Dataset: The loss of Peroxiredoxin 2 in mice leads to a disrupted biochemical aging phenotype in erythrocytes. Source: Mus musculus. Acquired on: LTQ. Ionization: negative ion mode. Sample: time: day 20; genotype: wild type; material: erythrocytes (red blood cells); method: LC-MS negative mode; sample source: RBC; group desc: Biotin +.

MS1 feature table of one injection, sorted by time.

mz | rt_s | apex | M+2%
252.4 | 154 | 9.9e2 | -
120.6 | 155 | 3.9e3 | -
330.5 | 155 | 1.7e3 | -
326.6 | 155 | 9.6e2 | -
328.6 | 155 | 1.7e3 | -
301.1 | 155 | 1.0e3 | -
356.9 | 156 | 1.4e3 | -
401.0 | 156 | 1.0e3 | -
226.1 | 157 | 9.3e2 | -
350.6 | 157 | 1.1e3 | -
144.4 | 157 | 4.1e3 | -
170.2 | 157 | 2.5e3 | -
100.4 | 157 | 1.6e3 | -
356.5 | 157 | 1.3e3 | -
240.1 | 157 | 1.1e3 | -
329.5 | 157 | 1.1e3 | -
573.8 | 157 | 1.0e3 | -
388.5 | 158 | 1.0e3 | -
389.1 | 158 | 2.6e3 | -
194.2 | 159 | 2.5e3 | -
267.3 | 159 | 9.8e2 | -
464.3 | 159 | 9.0e2 | -
312.0 | 159 | 1.1e3 | -
331.3 | 159 | 9.5e2 | -
438.9 | 160 | 1.3e3 | -
286.9 | 160 | 3.1e3 | -
225.2 | 160 | 2.7e3 | -
328.1 | 160 | 1.3e3 | -
156.2 | 160 | 1.2e3 | -
120.3 | 161 | 1.9e3 | -
356.7 | 161 | 1.3e3 | -
471.3 | 161 | 4.6e3 | -
243.1 | 161 | 1.9e3 | -
418.4 | 161 | 1.5e3 | -
462.4 | 161 | 9.4e2 | -
417.3 | 162 | 1.2e3 | -
278.2 | 162 | 8.9e2 | -
320.6 | 162 | 1.5e3 | -
363.1 | 162 | 9.9e2 | -
440.4 | 163 | 1.1e3 | -
187.1 | 163 | 5.7e3 | -
196.0 | 163 | 1.3e3 | -
252.1 | 163 | 9.6e2 | -
390.6 | 163 | 9.4e2 | -
249.1 | 163 | 1.2e3 | -
206.1 | 164 | 1.4e3 | -
350.5 | 164 | 1.2e3 | -
326.5 | 164 | 1.1e3 | -
250.2 | 164 | 1.3e3 | -
366.4 | 164 | 9.6e2 | -
394.7 | 164 | 9.1e2 | -
646.8 | 165 | 9.1e2 | -
238.2 | 165 | 4.0e3 | -
203.1 | 165 | 3.8e3 | -
360.0 | 165 | 1.2e3 | -
204.2 | 165 | 1.0e3 | -
367.2 | 165 | 9.8e2 | -
120.4 | 166 | 2.9e3 | -
334.6 | 166 | 2.0e3 | -
312.5 | 166 | 1.7e3 | -
460.2 | 166 | 2.1e3 | -
244.2 | 166 | 1.5e3 | -
461.0 | 166 | 1.3e3 | -
313.2 | 166 | 1.2e3 | -
303.0 | 166 | 1.1e3 | -
177.2 | 167 | 4.2e3 | -
156.4 | 167 | 3.1e3 | -
272.8 | 167 | 1.1e3 | -
262.1 | 167 | 9.7e2 | -
324.7 | 168 | 9.9e2 | -
191.2 | 168 | 3.3e3 | -
372.6 | 168 | 1.3e3 | -
312.2 | 168 | 1.0e3 | -
258.4 | 168 | 1.0e3 | -
327.9 | 168 | 1.0e3 | -
286.5 | 168 | 9.9e2 | -
314.6 | 169 | 1.2e3 | -
456.3 | 169 | 1.0e3 | -
356.9 | 169 | 9.2e2 | -
540.1 | 169 | 8.9e2 | -
436.2 | 169 | 8.9e2 | -
413.2 | 169 | 4.3e3 | 21
515.3 | 169 | 3.3e3 | -
434.5 | 169 | 1.1e3 | -
558.8 | 170 | 3.1e3 | -
412.6 | 170 | 1.3e3 | -
560.9 | 170 | 1.2e3 | -
228.9 | 170 | 7.0e3 | -
250.7 | 171 | 3.3e3 | -
373.6 | 171 | 1.1e3 | -
350.8 | 171 | 9.0e2 | -
120.3 | 172 | 2.4e3 | -
278.3 | 173 | 9.5e2 | -
419.1 | 173 | 1.1e4 | -
270.1 | 173 | 8.9e3 | -
285.0 | 173 | 4.1e3 | -
639.9 | 173 | 3.6e3 | -
272.1 | 173 | 2.9e3 | -
643.0 | 173 | 2.2e3 | -
273.1 | 173 | 1.9e3 | -
